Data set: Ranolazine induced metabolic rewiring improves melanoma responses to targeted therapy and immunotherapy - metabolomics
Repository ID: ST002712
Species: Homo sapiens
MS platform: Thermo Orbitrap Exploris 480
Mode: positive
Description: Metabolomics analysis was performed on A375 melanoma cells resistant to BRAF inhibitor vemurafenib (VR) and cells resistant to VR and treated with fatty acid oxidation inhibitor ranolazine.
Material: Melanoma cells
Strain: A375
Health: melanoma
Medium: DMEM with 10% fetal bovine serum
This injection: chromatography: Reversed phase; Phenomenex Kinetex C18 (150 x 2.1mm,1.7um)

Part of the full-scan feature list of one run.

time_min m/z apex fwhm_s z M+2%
3.10 138.103 1.5e5 2 - -
3.10 203.091 6.4e4 24 - -
3.11 136.087 2.1e5 2 - -
3.11 135.079 1.0e5 4 - -
3.11 175.098 1.0e5 2 - -
3.11 199.180 6.6e4 24 - -
3.12 146.980 5.4e5 8 - -
3.12 88.112 6.3e4 19 - -
3.12 693.448 5.0e4 3 - -
3.12 663.366 4.0e5 4 1 9
3.12 71.382 2.7e5 3 - -
3.12 625.410 2.0e5 2 1 13
3.12 71.494 1.1e5 3 - -
3.12 170.096 1.1e5 24 - -
3.12 78.273 8.6e4 2 - -
3.12 71.933 7.4e4 3 - -
3.12 656.452 4.9e4 4 1 -
3.13 668.452 5.7e5 2 1 -
3.13 640.195 4.1e5 7 1 37
3.13 182.985 3.8e5 10 - -
3.13 755.484 1.3e5 2 1 -
3.13 227.410 9.8e4 2 - -
3.13 682.468 7.9e4 3 - -
3.13 709.479 7.1e4 3 1 -
3.13 97.076 5.3e5 1 - -
3.13 111.092 5.2e5 2 - -
3.13 126.103 4.7e5 1 - -
3.13 136.087 1.9e5 2 - -
3.13 100.076 1.8e5 25 - -
3.13 138.103 1.7e5 1 - -
3.13 158.096 1.6e5 21 - -
3.13 125.107 1.1e5 3 - -
3.13 670.469 1.0e5 4 1 -
3.13 683.463 7.0e4 4 1 -
3.13 711.495 6.9e4 1 1 -
3.14 87.092 9.1e5 2 1 -
3.14 140.082 8.1e5 5 - -
3.14 128.118 7.6e5 1 - -
3.14 123.079 6.3e5 2 - -
3.14 110.071 5.0e5 1 - -
3.14 95.061 3.0e5 2 - -
3.14 74.060 2.5e5 5 - -
3.14 98.071 2.0e5 2 - -
3.14 131.082 2.0e5 1 - -
3.14 96.068 1.8e5 2 - -
3.14 107.061 1.6e5 2 - -
3.14 101.035 1.5e5 2 - -
3.14 125.071 1.4e5 2 - -
3.14 76.039 1.2e5 1 - -
3.14 129.066 1.2e5 2 - -
3.14 100.063 1.1e5 2 - -
3.14 72.044 1.1e5 2 - -
3.14 84.064 9.0e4 2 - -
3.14 138.066 7.7e4 2 - -
3.14 115.050 7.6e4 2 - -
3.14 121.064 7.2e4 2 - -
3.14 71.060 5.8e4 2 - -
3.15 522.437 2.5e5 2 1 -
3.15 160.074 7.9e4 3 - -
3.17 174.128 2.4e5 24 - -
3.17 217.105 9.0e4 22 - -
3.18 123.079 7.7e5 2 - -
3.18 128.118 7.4e5 1 - -
3.18 110.071 4.7e5 1 - -
3.18 101.071 3.6e5 1 - -
3.18 96.068 2.1e5 1 - -
3.18 131.082 2.1e5 1 - -
3.18 82.053 1.3e5 1 - -
3.18 129.066 1.1e5 1 - -
3.18 96.056 1.1e5 2 - -
3.18 115.050 9.4e4 2 - -
3.18 227.408 8.6e4 6 - -
3.18 269.138 5.2e4 1 - -
3.18 103.087 5.1e4 2 - -
3.19 328.321 8.4e4 2 - -
3.20 586.374 2.6e5 2 1 -
3.20 299.110 5.7e5 24 - -
3.20 714.214 2.2e5 12 1 38
3.20 591.330 2.0e5 2 1 -
3.20 648.395 3.0e5 2 - -
3.20 294.155 6.2e4 18 - -
3.20 268.661 5.8e4 3 - -
3.21 248.148 1.1e5 2 2 -
3.21 359.316 2.9e5 2 1 -
3.21 341.305 1.7e5 2 1 -
3.21 884.607 8.6e4 5 - -
3.23 300.113 6.9e4 24 - -
3.24 862.625 1.7e5 5 - -
3.24 87.092 1.0e6 5 - -
3.24 128.118 8.1e5 2 - -
3.24 112.087 4.7e5 5 - -
3.24 113.107 3.0e5 5 - -
3.24 138.103 2.1e5 4 - -
3.24 125.107 1.4e5 2 - -
3.24 114.103 1.4e5 5 - -
3.24 101.107 1.3e5 4 - -
3.24 110.522 9.7e4 3 - -
3.24 139.123 6.2e4 2 - -
3.25 247.167 2.4e5 24 - -
3.25 863.629 8.7e4 5 - -
3.25 69.045 2.0e5 22 - -
3.26 74.096 2.5e5 24 - -
3.26 136.087 2.1e5 1 - -
3.26 200.093 7.3e4 2 - -
3.26 152.082 7.3e4 2 - -
3.26 108.056 6.2e4 2 - -
3.26 115.123 6.1e4 6 - -
3.26 165.077 5.4e4 2 - -
3.26 124.051 5.1e4 2 - -
3.26 177.077 4.9e4 2 - -
3.27 161.082 2.5e5 2 - -
3.27 175.098 1.5e5 1 - -
3.27 160.074 1.3e5 4 - -
3.27 154.134 1.1e5 5 - -
3.27 150.103 1.0e5 5 - -
3.27 90.977 8.6e4 16 - -
3.27 190.109 8.4e4 4 - -
3.27 166.134 7.6e4 5 - -
3.27 206.140 7.3e4 6 - -
3.27 189.113 6.8e4 2 - -
3.27 164.118 6.4e4 4 - -
3.27 193.145 6.2e4 4 - -
3.27 188.093 5.2e4 2 - -
3.28 144.982 1.0e6 24 - -
3.28 146.980 5.2e5 2 - -
3.29 628.195 1.2e5 2 1 32
3.29 128.118 8.0e5 2 1 -
3.29 126.103 6.1e5 2 - -
3.29 97.076 5.7e5 2 1 -
3.29 111.092 5.2e5 3 - -
3.29 153.113 4.3e5 5 - -
3.29 99.092 2.5e5 5 - -
3.29 165.113 2.3e5 6 - -
3.29 167.129 2.2e5 5 - -
3.29 151.098 2.2e5 5 - -
3.29 155.129 1.8e5 5 - -
3.29 88.076 1.8e5 24 - -
3.29 70.065 1.8e5 2 - -
3.29 152.118 1.7e5 4 - -
3.29 140.118 1.6e5 5 - -
3.29 169.145 1.4e5 5 - -
3.29 179.129 1.2e5 5 - -
3.29 109.076 1.2e5 3 - -
3.29 194.140 1.1e5 2 - -
3.29 181.145 9.6e4 5 - -
3.29 196.156 9.0e4 4 - -
3.29 142.134 8.8e4 1 - -
3.29 178.109 7.2e4 1 - -
3.29 208.156 6.9e4 4 - -
3.29 142.098 5.6e4 1 - -
3.30 663.366 7.2e4 2 - -
3.32 79.029 7.9e4 40 - -
3.33 341.305 1.1e6 2 1 2
3.33 773.589 1.8e5 3 1 -
3.33 84.510 1.4e5 3 - -
3.33 175.098 1.3e5 3 - -
3.33 376.342 1.1e5 2 - -
3.33 718.575 9.9e4 3 1 -
3.33 565.931 9.7e4 4 2 -
3.33 84.286 9.0e4 3 - -
3.33 267.268 8.2e4 4 1 -
3.33 702.544 6.6e4 4 1 -
3.33 84.621 6.1e4 3 - -
3.33 776.560 5.8e4 5 1 -
3.33 716.560 5.8e4 3 1 -
3.33 705.526 5.0e4 3 - -
3.33 406.788 4.9e4 4 2 -
3.33 812.608 4.8e4 5 - -
3.34 739.606 4.2e5 3 1 11
3.34 736.577 6.3e4 3 - -
3.34 744.585 6.0e4 4 1 -
3.34 144.982 2.5e5 2 - -
3.35 386.275 1.9e5 5 2 -
3.35 248.148 1.7e5 15 - -
3.35 565.429 1.4e5 4 - -
3.35 227.407 7.3e4 4 - -
3.38 97.076 4.8e5 4 - -
3.38 114.103 1.1e5 7 - -
3.38 729.524 1.0e5 13 - -
3.38 778.537 8.8e4 13 - -
3.38 685.436 7.9e4 4 1 -
3.38 268.661 7.8e4 1 - -
3.38 714.214 5.3e4 8 - -
3.41 123.079 1.1e6 3 - -
3.41 140.082 8.2e5 2 - -
3.41 163.098 6.9e5 3 - -
3.41 111.092 4.7e5 7 - -
3.41 126.103 4.6e5 6 - -
3.41 95.061 3.8e5 2 - -
3.41 122.071 3.0e5 4 - -
3.41 96.068 2.5e5 4 - -
3.41 98.071 2.5e5 6 - -
3.41 107.061 2.3e5 1 - -
3.41 138.103 1.9e5 6 - -
3.41 82.053 1.7e5 3 - -
3.41 202.109 1.6e5 1 - -
3.41 140.118 1.5e5 5 - -
3.41 131.082 1.2e5 4 - -
3.41 100.059 1.1e5 4 - -
3.41 152.118 1.1e5 8 - -
